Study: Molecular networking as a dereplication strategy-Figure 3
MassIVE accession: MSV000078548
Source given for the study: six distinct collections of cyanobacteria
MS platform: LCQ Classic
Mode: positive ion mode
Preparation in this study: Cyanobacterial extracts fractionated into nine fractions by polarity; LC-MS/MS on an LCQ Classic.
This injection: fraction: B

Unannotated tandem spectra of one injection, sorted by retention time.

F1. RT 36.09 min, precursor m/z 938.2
**very strong (70-100%)** 659.9; 601.1
**strong (30-70%)** 879.2
**medium (10-30%)** 627.9
**weak (0-10%)** 595.1; 555.0; 627.2; 878.5

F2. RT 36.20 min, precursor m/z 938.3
**very strong (70-100%)** 601.1; 660.0; 879.2
**medium (10-30%)** 627.9
**weak (0-10%)** 594.9; 555.0; 600.4; 875.1

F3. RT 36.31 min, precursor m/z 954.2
**very strong (70-100%)** 675.0
**strong (30-70%)** 676.0; 643.1
**medium (10-30%)** 644.1
**weak (0-10%)** 954.1

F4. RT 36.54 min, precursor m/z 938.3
**very strong (70-100%)** 601.1; 879.2; 659.9
**medium (10-30%)** 627.9
**weak (0-10%)** 555.1; 893.1; 659.1; 453.0; 595.1; 919.3; 594.3

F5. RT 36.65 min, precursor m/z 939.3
**very strong (70-100%)** 660.0
**strong (30-70%)** 601.2; 661.0; 879.2
**medium (10-30%)** 602.2; 880.2; 627.9; 939.4
**weak (0-10%)** 629.1; 595.1; 574.0; 588.1

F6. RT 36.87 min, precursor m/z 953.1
**very strong (70-100%)** 675.0
**medium (10-30%)** 643.2
**weak (0-10%)** 642.2; 674.0; 920.1; 893.4; 616.2; 755.1; 894.3; 672.0

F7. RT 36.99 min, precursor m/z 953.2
**very strong (70-100%)** 675.0
**medium (10-30%)** 643.1; 674.1
**weak (0-10%)** 920.2; 616.1; 953.5; 642.2; 921.0; 630.1

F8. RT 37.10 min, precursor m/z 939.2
**very strong (70-100%)** 660.0; 601.1
**strong (30-70%)** 879.1; 661.0; 880.2; 602.1
**medium (10-30%)** 939.5; 629.1; 627.9
**weak (0-10%)** 907.4; 555.1; 543.0; 647.1; 894.0; 574.1; 555.9; 701.8; 594.7; 608.0; 659.0; 875.0

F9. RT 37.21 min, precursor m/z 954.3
**very strong (70-100%)** 675.1
**strong (30-70%)** 676.0
**medium (10-30%)** 643.0
**weak (0-10%)** 644.0; 954.4; 674.0; 639.7; 895.2; 612.2; 617.2

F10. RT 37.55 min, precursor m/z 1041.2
**very strong (70-100%)** 763.2; 968.0; 704.0
**strong (30-70%)** 1040.8; 729.8; 746.7; 725.9; 761.0
**medium (10-30%)** 702.7; 904.2

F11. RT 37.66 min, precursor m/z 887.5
**very strong (70-100%)** 609.2
**strong (30-70%)** 591.1
**medium (10-30%)** 608.1; 869.3
**weak (0-10%)** 607.1; 887.4; 559.3

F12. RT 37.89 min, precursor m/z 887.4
**very strong (70-100%)** 609.1
**strong (30-70%)** 591.1
**medium (10-30%)** 608.1; 869.2
**weak (0-10%)** 607.2; 887.5

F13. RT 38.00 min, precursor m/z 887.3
**very strong (70-100%)** 609.2
**strong (30-70%)** 591.1
**medium (10-30%)** 869.1
**weak (0-10%)** 608.1; 607.0; 536.1

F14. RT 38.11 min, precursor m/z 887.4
**very strong (70-100%)** 609.1
**medium (10-30%)** 591.1; 607.0
**weak (0-10%)** 608.1; 869.2; 531.0

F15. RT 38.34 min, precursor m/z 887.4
**very strong (70-100%)** 609.2
**medium (10-30%)** 591.1; 608.4
**weak (0-10%)** 869.1; 607.2; 887.6

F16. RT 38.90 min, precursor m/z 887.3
**very strong (70-100%)** 609.1
**medium (10-30%)** 591.0; 869.2
**weak (0-10%)** 531.2; 608.2; 549.2; 610.2; 569.1; 607.1
